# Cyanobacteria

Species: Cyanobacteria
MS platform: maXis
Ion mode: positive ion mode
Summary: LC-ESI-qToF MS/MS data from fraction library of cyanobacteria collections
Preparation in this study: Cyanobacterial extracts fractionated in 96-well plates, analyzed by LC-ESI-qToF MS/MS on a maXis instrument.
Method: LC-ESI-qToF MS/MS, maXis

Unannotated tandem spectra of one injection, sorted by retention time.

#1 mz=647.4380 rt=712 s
minor (5–20 %) at m/z 72.906, 149.054, 226.954, 293.718, 294.937, 307.008, 308.243, 342.868, 358.208, 373.346, 378.881, 405.078, 424.268, 440.958, 446.884, 510.833, 644.414, 644.515, 644.579, 645.437, 645.510.
dominant (> 50 %) at m/z 647.440.

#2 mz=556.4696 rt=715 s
major (20–50 %) at m/z 105.071, 241.265, 253.162, 265.264, 270.273, 285.299, 358.235, 358.269, 387.162, 420.790, 450.784, 488.517, 508.527, 511.854, 513.365, 553.452, 553.623, 553.890, 554.500.
dominant (> 50 %) at m/z 278.296, 554.550, 556.468.

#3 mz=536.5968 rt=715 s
minor (5–20 %) at m/z 111.123, 227.260, 230.932, 249.870, 262.254, 268.317, 270.057, 282.275, 284.300, 284.334, 307.088, 361.050, 492.549, 494.539, 504.308, 517.487, 520.595, 533.324, 533.469, 534.260, 534.345.
dominant (> 50 %) at m/z 536.604.

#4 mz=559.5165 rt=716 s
trace (≤ 5 %) at m/z 154.090, 158.968, 216.916, 226.955, 227.963, 259.023, 289.904, 294.944, 301.215, 316.886, 330.842, 337.191, 352.908, 420.791, 429.742, 525.868, 557.246, 557.406, 557.420.
minor (5–20 %) at m/z 556.467, 557.475.
dominant (> 50 %) at m/z 559.516.

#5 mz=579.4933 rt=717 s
minor (5–20 %) at m/z 226.136, 247.174, 254.292, 282.279, 282.315, 308.905, 377.291, 480.235, 492.557, 537.540, 538.629, 549.314, 576.392, 576.531, 576.883, 577.400, 577.492, 577.570.
major (20–50 %) at m/z 576.494, 577.447, 577.868.
dominant (> 50 %) at m/z 579.496.

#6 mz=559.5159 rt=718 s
trace (≤ 5 %) at m/z 226.894, 226.951, 330.905, 338.361, 340.789, 352.794, 352.901, 420.901, 422.962, 460.745, 514.326, 515.012, 515.346, 518.401, 541.876, 556.372, 556.464, 557.375, 557.438, 557.548, 557.772.
dominant (> 50 %) at m/z 559.518.

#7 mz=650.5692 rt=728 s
trace (≤ 5 %) at m/z 109.060, 135.128, 247.147, 362.924, 363.922, 430.918, 446.889, 447.910, 615.832, 634.459, 648.071, 648.517, 648.949.
minor (5–20 %) at m/z 226.956, 336.030, 579.511, 647.525, 647.948, 648.438, 648.881.
major (20–50 %) at m/z 647.434.
dominant (> 50 %) at m/z 650.569.

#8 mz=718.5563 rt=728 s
minor (5–20 %) at m/z 158.966, 164.923, 217.126, 226.951, 235.135, 313.177, 325.213, 379.914, 430.945, 538.301, 598.467, 649.413, 652.577, 672.553, 673.541, 676.611, 715.560, 716.417, 716.813, 716.919.
major (20–50 %) at m/z 651.573.
dominant (> 50 %) at m/z 650.575.

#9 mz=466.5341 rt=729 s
minor (5–20 %) at m/z 158.959, 264.931, 379.251, 392.086, 423.343, 424.248, 463.369, 463.788, 463.839, 464.385, 464.439, 464.508.
dominant (> 50 %) at m/z 466.533.

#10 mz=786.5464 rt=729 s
minor (5–20 %) at m/z 105.069, 119.970, 121.947, 122.099, 124.088, 201.056, 216.923, 226.953, 281.060, 397.195, 421.230, 474.335, 482.039, 503.457, 623.412, 652.574, 757.450, 783.513, 786.548.
major (20–50 %) at m/z 611.293, 651.581.
dominant (> 50 %) at m/z 650.568.

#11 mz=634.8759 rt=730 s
minor (5–20 %) at m/z 129.990, 158.967, 162.024, 168.957, 173.054, 227.951, 229.963, 254.288, 294.942, 321.202, 393.210, 401.311, 436.495, 482.196, 536.626, 600.362, 618.571, 632.507.
major (20–50 %) at m/z 430.915, 498.896.
dominant (> 50 %) at m/z 226.953, 362.926.

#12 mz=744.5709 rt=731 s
minor (5–20 %) at m/z 142.934, 164.111, 200.949, 311.147, 348.199, 387.806, 467.334, 471.266, 497.396, 512.274, 542.900, 575.284, 586.746, 588.556, 660.518, 664.488, 675.439, 741.504, 742.496, 742.555.
major (20–50 %) at m/z 677.588.
dominant (> 50 %) at m/z 676.583.
